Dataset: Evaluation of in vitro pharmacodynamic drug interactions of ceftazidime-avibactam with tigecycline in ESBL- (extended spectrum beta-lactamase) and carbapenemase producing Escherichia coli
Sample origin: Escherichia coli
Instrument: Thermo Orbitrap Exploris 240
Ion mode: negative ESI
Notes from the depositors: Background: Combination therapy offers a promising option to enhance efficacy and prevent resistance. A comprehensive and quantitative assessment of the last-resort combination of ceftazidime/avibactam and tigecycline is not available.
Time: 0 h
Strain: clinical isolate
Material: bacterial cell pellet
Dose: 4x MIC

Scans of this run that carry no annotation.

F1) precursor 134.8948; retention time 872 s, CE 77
99.9260 154
134.8949 999

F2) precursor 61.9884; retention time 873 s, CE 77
45.9935 67
61.9885 999

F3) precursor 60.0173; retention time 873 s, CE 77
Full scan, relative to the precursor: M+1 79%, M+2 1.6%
60.0173 999

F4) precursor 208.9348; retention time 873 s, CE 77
61.8772 942
108.3126 966
115.7158 999

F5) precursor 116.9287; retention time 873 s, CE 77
58.3459 22
73.0296 130
99.9260 347
116.9288 999

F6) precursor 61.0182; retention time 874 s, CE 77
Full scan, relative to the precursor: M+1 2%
60.9932 7
61.0181 999

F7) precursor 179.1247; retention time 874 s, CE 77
42.0180 52
45.9713 22
48.9983 22
78.9594 71
136.0995 999
152.0390 23
162.0977 36
163.8708 25
179.1248 65

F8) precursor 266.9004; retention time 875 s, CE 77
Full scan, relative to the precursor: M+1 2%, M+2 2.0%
50.0764 76
78.9591 933
178.8847 999
196.8955 807

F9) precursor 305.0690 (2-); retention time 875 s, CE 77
72.2148 234
78.9591 370
103.3891 243
128.0355 650
143.0469 999
210.0880 359
591.4445 238
605.4067 197

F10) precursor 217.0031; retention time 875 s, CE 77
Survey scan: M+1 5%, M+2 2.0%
59.0139 999
91.1286 51
94.1024 59
174.9924 335
217.0043 77

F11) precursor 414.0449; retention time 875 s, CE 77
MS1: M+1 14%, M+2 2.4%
60.1692 455
78.9591 999
165.6197 385
290.5390 406

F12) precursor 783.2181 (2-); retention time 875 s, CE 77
152.9959 658
207.5787 383
221.5907 364
511.1373 999
592.1683 663
681.6852 360
691.8993 344

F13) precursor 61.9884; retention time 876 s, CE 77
45.9935 64
61.9885 999

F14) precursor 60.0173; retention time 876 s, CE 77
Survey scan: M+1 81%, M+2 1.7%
60.0173 999

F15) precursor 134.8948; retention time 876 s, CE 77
60.8917 22
71.0140 35
99.9259 125
117.0086 51
134.8950 999

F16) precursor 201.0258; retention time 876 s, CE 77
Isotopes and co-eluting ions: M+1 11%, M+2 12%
47.2418 47
59.0139 999
68.8358 57
85.3278 51
110.4003 46
162.1441 51
172.7738 50

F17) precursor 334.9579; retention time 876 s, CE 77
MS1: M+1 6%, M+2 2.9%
53.4492 134
64.4203 146
69.5927 123
72.2605 146
78.8417 136
78.9592 999
81.2162 140
91.7646 127
150.9602 135
170.6700 119
184.2464 136

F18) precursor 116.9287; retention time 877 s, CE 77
73.0298 210
99.0099 34
99.9260 423
116.9288 999

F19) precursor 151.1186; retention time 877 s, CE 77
46.9904 25
59.9427 18
96.9732 19
136.0173 25
151.1186 999

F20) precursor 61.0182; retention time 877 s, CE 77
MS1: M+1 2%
60.9934 6
61.0182 999

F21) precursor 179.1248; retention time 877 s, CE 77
42.0181 55
78.9593 38
136.0995 999
179.1248 61

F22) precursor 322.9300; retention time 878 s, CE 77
54.2728 192
77.2394 170
78.9592 999
117.5085 136
148.9648 345
234.9141 346

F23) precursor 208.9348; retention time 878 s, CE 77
65.2155 642
95.3871 999
111.7122 583
124.4070 729
164.4030 630

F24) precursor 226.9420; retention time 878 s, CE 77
57.0190 117
78.9592 636
145.0985 999
174.8723 94

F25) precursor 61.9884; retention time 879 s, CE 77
45.9935 70
61.9885 999

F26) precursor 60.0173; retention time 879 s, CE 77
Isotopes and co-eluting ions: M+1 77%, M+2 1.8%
60.0173 999

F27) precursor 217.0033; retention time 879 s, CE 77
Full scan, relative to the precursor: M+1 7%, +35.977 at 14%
59.0139 999
110.0424 64
174.9930 328
214.9785 68

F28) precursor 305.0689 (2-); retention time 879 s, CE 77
68.8996 707
78.9591 822
82.2795 800
89.6527 780
128.5454 759
203.7577 999
339.5858 841
469.0140 862

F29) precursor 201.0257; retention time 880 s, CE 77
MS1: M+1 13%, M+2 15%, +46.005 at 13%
54.7596 59
59.0139 999
75.4544 56
90.0792 54
105.6270 56
167.7809 56

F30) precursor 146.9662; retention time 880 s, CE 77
61.0581 30
61.9885 999
67.7434 27
95.4976 34
96.7368 32
97.3626 33
129.0197 39

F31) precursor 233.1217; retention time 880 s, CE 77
76.9702 125
87.9758 79
131.9946 71
151.1183 999
154.9483 170
214.9142 780
216.7656 59

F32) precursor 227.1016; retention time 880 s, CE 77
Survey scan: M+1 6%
56.0041 54
78.9592 76
94.9817 63
145.0985 999
187.1743 57
200.1657 74

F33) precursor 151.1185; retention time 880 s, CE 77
102.0938 16
104.1096 6
151.1187 999

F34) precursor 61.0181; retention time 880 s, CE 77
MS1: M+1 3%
61.0182 999

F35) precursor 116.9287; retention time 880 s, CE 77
41.0502 31
73.0296 336
99.9261 300
116.9288 999

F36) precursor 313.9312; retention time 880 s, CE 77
54.9903 166
61.9884 999
81.0188 166
165.8698 175

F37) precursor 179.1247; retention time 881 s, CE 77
95.0634 59
96.9696 54
136.0996 999

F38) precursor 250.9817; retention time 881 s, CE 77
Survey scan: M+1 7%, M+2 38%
71.8153 999
72.8369 939
84.4979 887
91.0420 846
92.7353 920
98.1172 921
118.7179 902

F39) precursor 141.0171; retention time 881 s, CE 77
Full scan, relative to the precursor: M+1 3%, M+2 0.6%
59.0139 999

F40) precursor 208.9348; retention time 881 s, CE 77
66.5168 382
72.6114 347
151.1185 999
176.2488 351
186.5824 354

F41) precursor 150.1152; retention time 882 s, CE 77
45.6323 68
52.4150 64
61.8361 74
109.2359 71
150.1152 999

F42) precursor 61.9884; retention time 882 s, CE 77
45.9935 66
61.9884 999

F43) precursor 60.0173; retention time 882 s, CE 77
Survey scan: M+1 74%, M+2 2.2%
59.0140 6
60.0173 999

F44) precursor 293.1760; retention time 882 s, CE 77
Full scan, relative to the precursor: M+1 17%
55.0176 70
131.9417 54
133.0508 71
151.1185 131
192.1167 84
213.9617 57
219.0897 64
220.1471 635
221.1548 999
236.1047 618
274.8816 144

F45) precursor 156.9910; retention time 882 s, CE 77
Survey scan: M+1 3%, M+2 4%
49.7560 123
59.0139 999
59.0888 94
98.3872 96

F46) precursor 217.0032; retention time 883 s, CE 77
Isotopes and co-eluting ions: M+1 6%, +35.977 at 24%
59.0139 999
82.9214 58
151.0402 60
174.9935 190

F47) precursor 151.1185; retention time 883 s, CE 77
102.0937 12
104.1098 7
151.1186 999

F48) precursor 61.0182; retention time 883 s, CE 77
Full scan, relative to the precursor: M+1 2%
60.9931 6
61.0182 999

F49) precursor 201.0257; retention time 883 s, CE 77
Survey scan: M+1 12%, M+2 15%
51.3206 49
59.0140 999
74.3248 55
139.7384 53
157.0359 58
201.0271 62

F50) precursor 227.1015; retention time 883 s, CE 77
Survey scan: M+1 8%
86.9801 54
145.0985 999
165.0580 57
197.7879 50
198.9753 55
214.2214 53

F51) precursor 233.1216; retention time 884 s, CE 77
59.0139 72
136.9369 73
151.1185 999
154.9481 175
181.1782 55
214.9145 883

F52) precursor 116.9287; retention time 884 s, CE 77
73.0297 322
99.0089 39
99.9260 347
116.9288 999

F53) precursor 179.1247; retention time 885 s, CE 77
42.0181 87
42.9095 61
60.2042 71
136.0997 999

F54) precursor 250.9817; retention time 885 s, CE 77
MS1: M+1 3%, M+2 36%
56.6076 789
59.4006 842
72.4543 862
113.5570 999
225.5056 875

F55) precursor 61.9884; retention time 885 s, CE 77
45.9935 74
61.9885 999

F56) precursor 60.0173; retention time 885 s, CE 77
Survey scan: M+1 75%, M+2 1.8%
60.0173 999

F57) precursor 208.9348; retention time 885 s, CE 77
60.5319 424
65.7774 347
102.7858 404
125.4043 392
151.1196 999
199.0608 479
202.7165 400

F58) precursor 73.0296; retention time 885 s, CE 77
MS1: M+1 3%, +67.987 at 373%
73.0296 999

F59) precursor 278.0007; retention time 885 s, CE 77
108.5252 999
179.8185 933
254.7937 895

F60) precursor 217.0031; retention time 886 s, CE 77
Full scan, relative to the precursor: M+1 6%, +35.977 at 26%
59.0139 999
104.0524 55
174.9926 392
208.2056 62
217.0023 146

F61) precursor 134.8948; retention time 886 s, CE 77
99.9263 138
117.0497 49
134.8947 999

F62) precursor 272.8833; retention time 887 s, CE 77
69.1867 96
77.5889 94
86.2710 93
99.8250 87
99.9260 393
107.6299 88
116.9287 999
178.0832 90
229.4930 92

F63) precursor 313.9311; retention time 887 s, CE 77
61.9882 999
66.1331 207
108.3359 176
124.5942 196
260.2249 195

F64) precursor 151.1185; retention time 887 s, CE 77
46.0018 7
47.9583 6
64.8843 5
71.8954 5
72.0643 5
102.0942 9
108.9052 5
134.0917 6
151.1186 999

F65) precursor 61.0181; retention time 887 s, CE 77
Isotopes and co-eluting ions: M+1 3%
61.0182 999

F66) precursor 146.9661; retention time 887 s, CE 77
45.9935 51
60.2732 15
61.9884 999
63.4258 15
63.5892 17
118.2506 20
131.7970 18

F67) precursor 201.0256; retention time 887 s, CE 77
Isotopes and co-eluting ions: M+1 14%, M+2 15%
48.0181 53
59.0139 999
89.4440 46

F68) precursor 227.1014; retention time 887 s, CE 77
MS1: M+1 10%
60.0699 89
71.9957 100
135.8292 83
145.0985 999
169.0583 110

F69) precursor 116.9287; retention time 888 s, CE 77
73.0295 191
99.9259 351
107.0275 29
116.9287 999

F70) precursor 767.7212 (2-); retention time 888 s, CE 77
436.5125 750
443.1209 767
492.7319 829
576.6631 999

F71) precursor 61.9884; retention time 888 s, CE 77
45.9935 67
61.9885 999

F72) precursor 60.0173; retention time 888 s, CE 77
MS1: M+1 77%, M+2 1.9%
60.0173 999

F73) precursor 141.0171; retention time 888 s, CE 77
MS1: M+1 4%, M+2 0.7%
59.0139 999
84.3104 10

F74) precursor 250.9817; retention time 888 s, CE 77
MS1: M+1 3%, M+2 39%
65.9217 999
76.3730 864
149.3101 933
191.8084 962
